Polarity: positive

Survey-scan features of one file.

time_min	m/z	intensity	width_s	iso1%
10.13	159.977	1.0e1	5	-
10.15	346.304	1.1e1	8	-
10.16	114.975	1.4e1	5	-
10.17	111.982	2.2e1	6	-
10.18	102.096	1.1e1	4	-
10.19	143.963	1.8e1	5	-
10.22	111.521	2.2e1	12	-
10.22	113.019	1.4e1	4	-
10.22	295.221	1.1e1	8	-
10.24	145.941	1.1e1	5	-
10.26	346.310	1.6e1	5	-
10.27	701.358	3.4e1	4	-
10.27	158.010	1.3e1	5	-
10.27	169.981	1.2e1	9	-
10.28	1032.520	2.1e1	6	-
10.28	184.990	1.7e1	6	-
10.29	733.311	4.2e1	6	-
10.30	569.257	4.3e1	6	-
10.30	415.209	2.3e1	3	-
10.30	1375.746	1.8e1	3	-
10.30	732.784	1.7e1	4	-
10.30	346.304	1.6e1	2	-
10.31	731.797	2.2e1	3	-
10.31	779.316	2.2e1	6	-
10.31	406.191	2.0e1	3	-
10.31	453.248	1.1e1	6	-
10.32	366.660	4.2e1	6	-
10.32	568.240	3.0e1	8	-
10.32	1045.046	2.8e1	4	-
10.32	369.154	2.4e1	4	-
10.32	716.329	1.3e1	4	-
10.32	668.362	1.2e1	5	-
10.33	569.245	4.0e1	8	-
10.33	678.375	4.0e1	4	-
10.33	715.345	2.4e1	6	-
10.33	728.298	1.8e1	7	-
10.33	1376.768	1.5e1	4	-
10.33	284.624	1.0e1	7	-
10.33	722.445	2.8e1	6	-
10.33	1370.791	2.8e1	6	-
